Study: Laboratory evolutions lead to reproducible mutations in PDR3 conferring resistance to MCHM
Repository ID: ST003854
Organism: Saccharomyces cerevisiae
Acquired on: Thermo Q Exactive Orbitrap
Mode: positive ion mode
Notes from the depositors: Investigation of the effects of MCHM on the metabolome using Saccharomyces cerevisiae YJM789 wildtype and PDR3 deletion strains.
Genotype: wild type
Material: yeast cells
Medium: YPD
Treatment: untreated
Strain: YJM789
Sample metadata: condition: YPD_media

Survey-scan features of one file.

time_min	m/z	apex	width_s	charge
3.39	245.143	4.5e5	5	-
3.39	138.609	3.4e5	3	-
3.39	492.571	3.2e5	4	3
3.39	173.100	2.8e5	3	-
3.39	179.098	2.6e5	3	-
3.39	230.635	2.3e5	3	-
3.39	244.793	1.6e5	5	-
3.39	144.066	1.6e5	18	-
3.39	133.061	1.3e5	13	-
3.41	138.108	2.4e6	5	-
3.41	152.111	2.0e6	6	2
3.41	158.003	1.1e6	56	-
3.41	259.146	6.3e5	5	-
3.41	129.595	6.1e5	5	-
3.41	306.154	5.4e5	5	-
3.41	235.627	3.2e5	4	-
3.41	449.541	3.1e5	3	3
3.41	275.208	3.1e5	3	-
3.41	200.973	1.3e5	16	-
3.41	115.087	1.3e5	6	-
3.42	216.632	6.6e5	5	-
3.42	202.629	5.2e5	5	-
3.42	207.111	5.1e5	4	-
3.42	362.844	4.8e5	5	-
3.42	173.626	4.1e5	5	-
3.42	202.635	2.5e5	6	-
3.42	217.794	2.4e5	4	-
3.42	178.991	1.7e5	25	-
3.42	303.214	1.6e5	4	-
3.42	345.521	1.6e5	3	-
3.43	322.149	5.1e5	4	-
3.43	187.629	4.3e5	6	-
3.43	112.520	3.9e5	8	-
3.43	182.112	3.3e5	5	-
3.43	188.632	2.6e5	6	-
3.43	333.506	2.5e5	4	-
3.43	117.028	1.8e5	6	-
3.43	129.103	1.5e5	8	-
3.43	307.083	1.2e5	5	-
3.43	72.938	1.0e5	9	-
3.45	166.619	2.6e5	4	-
3.45	180.622	1.9e5	5	-
3.45	178.108	1.6e5	4	-
3.45	193.114	1.6e5	3	-
3.45	301.951	1.3e5	28	-
3.46	91.024	1.1e6	14	-
3.46	408.188	4.0e5	5	-
3.46	543.581	2.8e5	6	3
3.46	283.152	2.5e5	39	-
3.46	246.133	2.1e5	6	-
3.46	195.627	1.9e5	6	-
3.46	137.987	1.3e5	7	-
3.46	102.510	1.2e5	9	-
3.47	143.040	1.8e6	15	-
3.47	407.937	4.8e5	6	-
3.47	377.511	4.0e5	5	3
3.47	206.619	3.0e5	5	-
3.47	181.624	2.6e5	6	-
3.47	260.124	2.3e5	6	-
3.47	201.787	2.1e5	3	-
3.47	216.140	1.8e5	4	-
3.47	127.039	1.6e5	23	-
3.47	202.510	1.5e5	18	-
3.49	253.141	4.5e5	5	-
3.49	271.812	3.2e5	4	-
3.49	242.125	2.9e5	4	-
3.49	407.214	2.5e5	4	-
3.49	326.187	1.7e5	7	-
3.49	285.168	1.6e5	3	-
3.49	175.492	1.5e5	14	-
3.49	103.956	1.0e5	3	-
3.50	341.151	4.8e5	4	-
3.50	213.614	2.8e5	6	-
3.50	334.837	2.0e5	3	-
3.51	447.888	2.1e5	6	-
3.51	237.990	1.6e5	39	-
3.51	115.558	1.5e5	22	-
3.51	108.023	1.2e5	18	-
3.51	94.574	1.2e5	11	-
3.53	255.461	5.0e5	6	3
3.53	604.560	3.3e5	8	2
3.53	235.170	3.0e5	141	-
3.53	264.943	2.8e5	30	-
3.53	336.168	2.8e5	4	-
3.53	336.419	1.9e5	5	-
3.53	215.486	1.2e5	10	-
3.53	137.526	1.1e5	12	-
3.53	109.532	1.0e5	9	-
3.54	94.547	5.2e5	11	-
3.54	604.811	3.6e5	7	2
3.54	278.196	2.6e5	40	-
3.54	304.175	2.2e5	7	-
3.54	228.383	2.0e5	4	-
3.54	172.997	1.2e5	14	-
3.54	134.530	1.1e5	14	-
3.54	314.667	9.5e4	4	-
3.54	205.962	9.5e4	6	-
3.54	99.081	9.4e4	33	-
3.55	608.810	7.2e5	8	-
3.55	608.559	5.1e5	6	2
3.55	489.731	4.3e5	10	2
3.55	173.030	2.2e5	34	-
3.55	418.886	1.9e5	6	-
3.55	159.963	1.0e5	22	-
3.57	112.520	3.6e5	14	-
3.57	612.557	2.5e5	5	2
3.57	265.975	2.4e5	47	-
3.57	314.417	1.8e5	7	-
3.57	247.943	1.7e5	34	-
3.57	294.462	1.5e5	26	-
3.57	181.040	1.2e5	22	-
3.57	240.144	8.2e4	6	-
3.58	317.495	2.8e5	6	3
3.58	649.302	2.5e5	3	-
3.58	649.552	1.8e5	4	-
3.58	61.049	1.6e5	14	-
3.58	246.989	1.6e5	30	-
3.58	205.025	1.4e5	30	-
3.58	83.039	9.1e4	3	-
3.58	209.999	8.4e4	10	-
3.59	612.809	3.2e5	8	-
3.59	160.181	2.3e5	10	-
3.59	413.964	2.3e5	11	-
3.59	211.004	1.5e5	33	-
3.59	490.482	1.5e5	8	-
3.59	162.002	1.4e5	30	-
3.59	109.035	8.3e4	5	-
3.61	238.373	3.5e5	6	-
3.61	549.003	3.2e5	8	-
3.61	548.753	2.5e5	6	2
3.61	120.025	1.6e5	18	-
3.61	351.167	1.6e5	6	-
3.61	653.049	1.4e5	3	2
3.61	261.037	1.2e5	32	-
3.61	277.975	8.6e4	7	-
3.62	143.040	2.2e6	13	1
3.62	94.100	2.8e5	8	-
3.62	284.472	1.6e5	13	-
3.62	162.076	9.7e4	16	-
3.62	268.001	9.6e4	18	-
3.62	362.934	7.9e4	4	-
3.63	146.165	1.4e6	7	1
3.63	73.587	6.8e5	6	-
3.63	130.008	5.0e5	38	-
3.63	489.981	4.6e5	11	-
3.63	285.457	3.5e5	26	-
3.63	129.139	2.8e5	8	-
3.63	139.982	2.7e5	37	-
3.63	652.638	2.3e5	7	3
3.65	492.899	2.8e5	8	3
3.65	126.055	8.1e4	9	-
3.66	369.926	7.2e5	8	2
3.66	88.040	7.0e5	43	-
3.66	370.177	5.7e5	8	-
3.66	106.050	1.6e5	30	-
3.66	259.154	1.3e5	30	-
3.66	279.007	1.0e5	26	-
3.67	237.981	1.5e5	30	-
3.67	370.678	1.2e5	3	-
3.67	243.159	1.0e5	14	-
3.67	187.022	9.5e4	7	-
3.69	83.067	1.5e5	9	-
3.69	177.967	1.1e5	25	-
3.70	83.059	7.6e5	13	-
3.70	94.546	5.4e5	20	-
3.70	83.072	3.5e5	18	-
3.70	374.677	3.2e5	5	-
3.70	192.003	2.8e5	36	-
3.70	276.181	2.7e5	51	-
3.70	61.047	2.1e5	36	-
3.70	238.928	1.6e5	31	-
3.70	414.215	1.4e5	13	-
3.70	285.965	1.2e5	23	-
3.70	217.003	9.8e4	19	-
3.70	217.999	9.0e4	7	-
3.70	225.987	7.9e4	6	-
3.70	243.027	6.8e4	3	-
3.71	373.925	2.0e6	8	2
3.71	374.176	1.6e6	6	-
3.71	498.231	7.3e5	9	3
3.71	115.076	4.8e5	141	-
3.71	176.972	2.0e5	35	-
3.71	222.113	7.8e4	11	-
3.73	236.126	3.7e5	6	3
3.73	378.175	3.2e5	8	-
3.73	262.173	2.1e5	43	-
3.73	122.544	1.4e5	12	-
3.73	279.954	1.4e5	30	-
3.73	159.965	1.4e5	18	-
3.74	143.040	2.1e6	3	-
3.74	377.924	4.4e5	10	2
3.74	171.025	1.8e5	34	-
3.74	167.982	1.7e5	34	-
3.74	459.972	1.4e5	5	-
3.74	277.974	8.5e4	10	-
3.75	162.998	1.0e6	39	-
3.75	339.035	1.2e5	26	-
3.75	125.001	1.1e5	9	-
3.75	126.032	1.1e5	9	-
3.75	199.133	1.1e5	46	-
